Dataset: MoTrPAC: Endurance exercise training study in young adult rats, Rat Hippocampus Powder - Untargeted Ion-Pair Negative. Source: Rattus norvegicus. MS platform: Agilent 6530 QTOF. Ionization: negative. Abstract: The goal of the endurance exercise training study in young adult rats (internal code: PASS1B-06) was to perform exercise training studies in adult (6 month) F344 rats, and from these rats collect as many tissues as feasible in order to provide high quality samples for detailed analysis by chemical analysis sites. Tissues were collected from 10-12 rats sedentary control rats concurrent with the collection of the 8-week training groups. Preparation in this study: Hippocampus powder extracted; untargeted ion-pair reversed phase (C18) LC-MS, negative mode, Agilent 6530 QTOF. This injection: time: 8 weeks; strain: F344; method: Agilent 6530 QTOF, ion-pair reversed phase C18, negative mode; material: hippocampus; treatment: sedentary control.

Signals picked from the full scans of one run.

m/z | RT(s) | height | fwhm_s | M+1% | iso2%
628.987 | 452 | 1.2e3 | 14 | - | -
350.110 | 453 | 4.8e3 | 7 | - | -
550.111 | 453 | 4.1e3 | 5 | - | -
320.093 | 453 | 2.7e3 | 5 | - | -
572.094 | 453 | 2.6e3 | 5 | - | -
502.990 | 453 | 2.5e3 | 7 | - | -
342.075 | 453 | 2.1e3 | 5 | - | -
602.108 | 453 | 1.7e3 | 10 | - | -
625.162 | 453 | 1.7e3 | 6 | - | -
533.083 | 453 | 1.2e3 | 8 | - | -
432.111 | 454 | 2.1e3 | 8 | - | -
415.002 | 454 | 1.9e3 | 14 | - | -
484.083 | 454 | 1.8e3 | 6 | - | -
450.036 | 454 | 1.3e3 | 15 | - | -
490.988 | 455 | 2.2e3 | 13 | - | -
408.985 | 455 | 1.7e3 | 7 | - | -
565.987 | 455 | 1.3e3 | 11 | - | -
116.929 | 456 | 4.5e3 | 32 | - | -
511.023 | 456 | 2.5e3 | 9 | - | -
454.173 | 456 | 1.6e3 | 13 | - | -
115.921 | 456 | 1.5e3 | 16 | - | -
451.047 | 456 | 1.3e3 | 10 | - | -
119.036 | 456 | 1.3e3 | 9 | - | -
473.032 | 457 | 2.4e3 | 6 | - | -
572.989 | 457 | 2.2e3 | 14 | - | -
296.184 | 457 | 1.5e3 | 15 | - | -
221.030 | 458 | 2.8e3 | 5 | - | -
503.042 | 458 | 1.8e3 | 6 | - | -
580.986 | 458 | 1.5e3 | 17 | 50 | -
474.963 | 458 | 1.2e3 | 13 | - | -
423.000 | 459 | 3.3e3 | 7 | - | -
374.992 | 459 | 2.1e3 | 10 | - | -
456.994 | 459 | 2.0e3 | 11 | - | -
372.169 | 459 | 1.9e3 | 15 | - | -
497.004 | 459 | 1.9e3 | 8 | - | -
1037.934 | 459 | 1.7e3 | 38 | - | -
387.025 | 459 | 1.6e3 | 17 | - | -
390.143 | 459 | 1.6e3 | 20 | - | -
516.954 | 459 | 1.4e3 | 10 | - | -
450.977 | 459 | 1.3e3 | 6 | - | -
130.944 | 460 | 5.7e3 | 19 | - | -
214.181 | 460 | 2.8e3 | 16 | - | -
587.003 | 460 | 2.1e3 | 13 | - | -
299.006 | 460 | 1.5e3 | 14 | - | -
398.981 | 460 | 1.4e3 | 17 | - | -
469.025 | 460 | 1.4e3 | 16 | - | -
306.076 | 460 | 1.2e3 | 10 | - | -
505.001 | 461 | 3.5e3 | 11 | - | -
1051.948 | 461 | 2.6e3 | 36 | - | -
522.969 | 461 | 1.5e3 | 14 | - | -
482.081 | 462 | 5.5e3 | 6 | 26 | -
476.066 | 462 | 4.4e3 | 5 | - | -
608.115 | 462 | 3.3e3 | 6 | - | -
463.012 | 462 | 2.8e3 | 13 | - | -
564.086 | 462 | 2.8e3 | 5 | - | -
478.022 | 462 | 2.7e3 | 7 | - | -
726.100 | 462 | 2.5e3 | 6 | - | -
779.183 | 462 | 2.5e3 | 5 | - | -
685.153 | 462 | 2.4e3 | 4 | - | -
119.947 | 462 | 2.0e3 | 11 | - | -
558.069 | 462 | 1.7e3 | 6 | - | -
340.995 | 462 | 1.6e3 | 10 | - | -
500.002 | 462 | 1.5e3 | 6 | - | -
482.992 | 462 | 1.5e3 | 15 | - | -
536.176 | 462 | 1.3e3 | 9 | - | -
485.055 | 462 | 1.3e3 | 6 | - | -
688.991 | 462 | 1.3e3 | 7 | - | -
653.031 | 462 | 1.2e3 | 6 | - | -
682.134 | 463 | 4.6e3 | 6 | 40 | -
303.032 | 463 | 3.3e3 | 8 | - | -
498.053 | 463 | 2.9e3 | 7 | - | -
463.074 | 463 | 2.8e3 | 7 | - | -
651.034 | 463 | 2.0e3 | 5 | - | -
407.021 | 463 | 1.9e3 | 7 | - | -
566.087 | 463 | 1.7e3 | 8 | - | -
748.081 | 463 | 1.7e3 | 4 | - | -
986.131 | 463 | 1.6e3 | 4 | - | -
141.017 | 463 | 1.6e3 | 32 | - | -
174.001 | 463 | 1.4e3 | 8 | - | -
188.019 | 463 | 1.3e3 | 10 | - | -
673.017 | 463 | 1.2e3 | 6 | - | -
660.109 | 464 | 4.9e3 | 7 | 24 | -
607.024 | 464 | 4.2e3 | 5 | - | -
602.999 | 464 | 3.0e3 | 13 | - | -
682.088 | 464 | 2.4e3 | 7 | - | -
629.052 | 464 | 2.0e3 | 7 | - | -
511.225 | 464 | 1.7e3 | 4 | - | -
565.009 | 464 | 1.5e3 | 11 | - | -
629.001 | 464 | 1.5e3 | 8 | - | -
942.119 | 464 | 1.3e3 | 7 | - | -
494.199 | 464 | 1.2e3 | 5 | - | -
585.042 | 465 | 5.8e3 | 7 | - | -
445.010 | 465 | 5.0e3 | 6 | - | -
520.995 | 465 | 3.6e3 | 8 | - | -
344.000 | 465 | 2.2e3 | 10 | - | -
511.018 | 465 | 2.1e3 | 8 | - | -
563.005 | 465 | 2.0e3 | 11 | - | -
358.946 | 465 | 1.9e3 | 15 | - | -
867.053 | 465 | 1.9e3 | 6 | - | -
496.194 | 465 | 1.9e3 | 13 | - | -
